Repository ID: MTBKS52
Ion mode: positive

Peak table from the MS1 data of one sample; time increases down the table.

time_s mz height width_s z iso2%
999 619.612 2.7e1 3 - -
999 664.478 2.4e1 4 - -
999 575.407 2.2e1 4 - -
999 692.708 1.8e1 3 - -
999 398.345 1.6e1 5 - -
1000 658.627 3.0e1 5 - -
1000 588.557 2.7e1 4 - -
1000 553.558 2.1e1 6 - -
1000 670.625 2.1e1 3 - -
1000 666.703 1.9e1 6 - -
1001 436.347 4.2e1 4 - -
1001 646.634 3.8e1 6 1 -
1001 580.580 5.1e1 8 - -
1001 146.984 3.6e1 5 - -
1001 593.582 2.8e1 7 - -
1001 372.326 2.7e1 3 - -
1001 945.562 2.5e1 5 - -
1001 595.613 2.1e1 6 - -
1001 633.625 2.0e1 6 - -
1001 645.620 1.9e1 8 - -
1001 102.093 1.6e1 5 - -
1001 561.395 1.5e1 3 - -
1002 578.575 5.1e1 5 - -
1002 638.654 2.5e1 4 - -
1002 273.176 2.4e1 7 - -
1002 689.672 2.1e1 5 - -
1002 649.640 2.0e1 6 - -
1002 560.530 1.9e1 3 - -
1002 506.469 1.9e1 5 - -
1002 394.313 5.9e1 4 - -
1002 536.520 3.7e1 15 - -
1002 700.643 2.4e1 5 - -
1003 522.503 2.3e1 4 - -
1003 614.560 2.2e1 6 - -
1003 685.453 2.0e1 6 - -
1003 621.618 3.5e1 7 - -
1003 660.651 3.4e1 5 - -
1003 581.591 2.5e1 7 - -
1003 546.504 2.3e1 4 - -
1003 569.590 2.1e1 3 - -
1003 473.361 1.6e1 5 - -
1003 625.660 1.5e1 5 - -
1004 646.624 3.3e1 3 - -
1004 617.573 2.2e1 10 - -
1004 591.575 2.2e1 5 - -
1004 508.480 1.9e1 6 - -
1004 585.502 1.6e1 3 - -
1004 691.511 1.5e1 5 - -
1004 608.611 4.6e1 4 - -
1004 146.987 3.8e1 9 - -
1004 662.658 3.5e1 10 - -
1004 555.570 2.0e1 7 - -
1004 521.484 1.9e1 3 - -
1004 577.402 1.8e1 6 - -
1004 626.657 1.7e1 4 - -
1004 688.681 1.6e1 6 - -
1005 620.618 4.8e1 12 - -
1005 538.539 4.5e1 8 - -
1005 576.550 3.8e1 9 - -
1005 676.679 2.4e1 9 - -
1005 597.618 2.3e1 4 - -
1005 601.535 2.2e1 4 - -
1005 520.496 2.0e1 5 - -
1005 526.534 3.5e1 7 - -
1005 630.595 3.1e1 5 - -
1005 547.506 1.9e1 9 - -
1005 584.508 1.8e1 3 - -
1006 338.350 5.3e1 4 - -
1006 548.521 4.1e1 2 - -
1006 635.632 2.6e1 9 - -
1006 559.498 2.0e1 3 - -
1006 273.174 1.9e1 4 - -
1006 525.524 1.6e1 4 - -
1006 600.549 2.2e1 4 - -
1006 541.553 1.7e1 5 - -
1006 702.694 1.5e1 8 - -
1007 590.569 4.1e1 8 - -
1007 658.642 2.4e1 4 - -
1007 583.482 1.6e1 4 - -
1007 445.317 2.8e1 6 - -
1007 591.403 1.7e1 3 - -
1008 644.608 4.1e1 11 - -
1008 510.500 2.9e1 5 - -
1008 487.372 2.6e1 5 - -
1008 621.618 2.3e1 4 - -
1008 637.640 2.2e1 4 - -
1008 564.556 4.4e1 7 - -
1008 674.663 2.8e1 10 - -
1008 509.468 2.3e1 4 - -
1008 611.639 2.2e1 10 - -
1008 631.610 2.0e1 5 - -
1008 341.275 1.8e1 8 - -
1008 407.335 1.7e1 7 - -
1009 536.524 4.5e1 4 - -
1009 650.665 3.9e1 4 - -
1009 596.623 3.7e1 4 - -
1009 575.528 2.7e1 5 - -
1009 443.337 2.7e1 10 - -
1009 533.489 2.2e1 6 - -
1009 355.271 2.0e1 5 - -
